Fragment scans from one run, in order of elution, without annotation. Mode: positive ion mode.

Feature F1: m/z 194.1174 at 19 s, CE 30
mass_to_charge = { 84.0444, 98.0601, 104.0703, 135.0440, 194.1192 };
rel_int = { 36, 47, 46, 364, 999 };

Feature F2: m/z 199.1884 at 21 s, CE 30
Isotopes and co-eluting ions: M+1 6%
mass_to_charge = { 74.0964, 80.9477, 100.0755, 199.1887 };
rel_int = { 26, 11, 14, 999 };

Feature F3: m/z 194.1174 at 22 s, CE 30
mass_to_charge = { 98.0600, 104.0706, 135.0440, 194.1193 };
rel_int = { 60, 76, 353, 999 };

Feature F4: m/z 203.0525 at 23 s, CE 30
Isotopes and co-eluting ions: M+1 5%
mass_to_charge = { 70.0652, 118.3182, 119.6124, 154.6752, 203.0527 };
rel_int = { 52, 48, 42, 44, 999 };

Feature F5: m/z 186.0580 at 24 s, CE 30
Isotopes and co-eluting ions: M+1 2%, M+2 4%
mass_to_charge = { 93.0573, 106.0651, 168.0474, 186.0580 };
rel_int = { 12, 59, 21, 999 };

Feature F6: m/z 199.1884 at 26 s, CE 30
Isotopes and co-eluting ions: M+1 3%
mass_to_charge = { 74.0965, 100.0757, 181.1376, 199.1886 };
rel_int = { 25, 9, 5, 999 };

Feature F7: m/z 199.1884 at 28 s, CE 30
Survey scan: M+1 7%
mass_to_charge = { 74.0965, 100.0756, 121.1011, 199.1886 };
rel_int = { 28, 13, 5, 999 };

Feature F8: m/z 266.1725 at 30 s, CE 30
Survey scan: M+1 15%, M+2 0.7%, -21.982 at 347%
mass_to_charge = { 218.9745, 266.1726 };
rel_int = { 6, 999 };

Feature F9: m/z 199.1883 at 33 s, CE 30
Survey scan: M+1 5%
mass_to_charge = { 74.0965, 80.9478, 83.0855, 100.0756, 199.1886 };
rel_int = { 27, 5, 9, 11, 999 };

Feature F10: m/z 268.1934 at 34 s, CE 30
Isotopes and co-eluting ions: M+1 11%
mass_to_charge = { 183.0912, 184.0957, 211.1229, 253.1698, 268.1928 };
rel_int = { 21, 42, 999, 136, 843 };

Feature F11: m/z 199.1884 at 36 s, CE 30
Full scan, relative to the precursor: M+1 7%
mass_to_charge = { 74.0965, 100.0757, 199.1886 };
rel_int = { 25, 11, 999 };

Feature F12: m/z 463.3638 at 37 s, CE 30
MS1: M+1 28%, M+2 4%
mass_to_charge = { 88.1120, 376.2593, 463.3645 };
rel_int = { 999, 12, 27 };

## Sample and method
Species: Homo sapiens
Acquired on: Thermo Q Exactive HF hybrid Orbitrap
Study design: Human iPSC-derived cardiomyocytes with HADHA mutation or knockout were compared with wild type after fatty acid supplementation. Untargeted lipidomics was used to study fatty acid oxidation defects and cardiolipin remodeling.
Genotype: HADHA mutant
Mass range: lowmz
Method: reversed phase C18, positive mode
Material: iPSC-derived cardiomyocytes
Time: 12 days
Treatment: fatty acid supplementation
Title: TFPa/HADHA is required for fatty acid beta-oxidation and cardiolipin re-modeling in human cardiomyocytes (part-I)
